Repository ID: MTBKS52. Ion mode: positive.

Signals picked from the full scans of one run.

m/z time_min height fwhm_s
145.080 3.39 2.2e1 4
582.144 3.39 1.5e1 4
333.146 3.40 2.9e1 4
551.920 3.42 7.1e1 3
743.211 3.42 2.5e1 4
130.970 3.42 4.5e1 5
295.110 3.42 2.4e1 3
141.958 3.45 4.1e1 4
128.955 3.48 4.3e1 6
788.211 3.48 3.4e1 3
307.173 3.48 3.3e1 3
141.962 3.48 3.9e1 11
128.952 3.50 4.2e1 18
377.178 3.50 2.4e1 2
374.230 3.51 5.2e1 3
612.161 3.51 3.1e1 4
111.019 3.51 2.7e1 15
116.069 3.52 1.4e1 3
113.965 3.53 5.6e1 55
186.956 3.53 2.4e1 8
259.107 3.53 2.1e1 5
151.038 3.54 1.7e1 3
117.092 3.56 6.7e1 3
363.103 3.56 5.3e1 3
177.057 3.56 3.8e1 5
639.191 3.57 6.6e1 3
130.966 3.58 4.0e1 9
186.964 3.58 2.7e1 8
645.116 3.61 2.1e1 4
1215.206 3.62 4.6e1 3
608.602 3.62 3.0e1 2
579.129 3.63 7.1e1 3
611.118 3.63 2.6e1 3
609.092 3.63 2.4e1 3
675.097 3.63 1.7e1 3
436.174 3.64 5.3e1 11
145.051 3.65 2.1e1 3
569.150 3.66 7.0e1 4
565.149 3.67 3.8e1 4
158.008 3.67 2.0e1 5
444.214 3.69 7.4e1 3
612.146 3.70 2.5e1 3
697.191 3.70 7.4e1 3
611.154 3.70 7.1e1 3
479.082 3.70 4.2e1 4
263.139 3.71 4.1e1 6
255.126 3.72 5.7e1 3
773.215 3.72 5.5e1 3
141.960 3.72 3.4e1 4
438.196 3.72 1.7e1 5
582.155 3.73 5.8e1 5
420.756 3.74 1.8e1 3
158.002 3.75 2.8e1 23
130.967 3.75 4.2e1 9
186.960 3.76 2.8e1 10
606.310 3.76 1.7e1 4
667.840 3.77 6.9e1 4
668.350 3.77 4.7e1 4
693.068 3.78 2.1e1 2
433.112 3.79 3.3e1 3
451.124 3.79 2.6e1 5
619.101 3.79 2.3e1 6
360.214 3.80 2.6e1 4
924.631 3.80 1.9e1 2
1739.389 3.81 5.7e1 2
681.076 3.81 5.3e1 4
461.109 3.81 3.9e1 4
1794.331 3.81 4.7e1 4
1159.280 3.81 1.8e1 3
608.105 3.82 8.0e1 4
603.136 3.82 4.6e1 6
129.131 3.82 2.1e1 4
585.654 3.82 1.7e1 6
610.099 3.83 1.6e1 3
727.200 3.85 7.1e1 3
473.242 3.85 2.6e1 3
728.216 3.86 2.1e1 3
409.180 3.86 4.6e1 3
410.179 3.86 2.8e1 3
338.551 3.86 2.7e1 5
1215.216 3.87 4.7e1 3
189.124 3.87 2.6e1 3
302.206 3.88 3.5e1 5
592.612 3.89 2.2e1 3
1710.441 3.90 5.4e1 3
587.135 3.91 5.0e1 3
1183.216 3.91 4.4e1 2
169.048 3.92 4.6e1 3
186.959 3.92 1.9e1 7
177.059 3.92 2.3e1 2
545.048 3.93 2.7e1 4
633.140 3.94 5.7e1 3
1833.468 3.94 4.4e1 3
613.558 3.94 3.5e1 4
627.148 3.95 6.8e1 4
667.079 3.95 3.2e1 6
448.097 3.95 2.1e1 3
1259.265 3.95 1.8e1 3
662.055 3.96 1.4e1 3
179.073 3.97 4.0e1 4
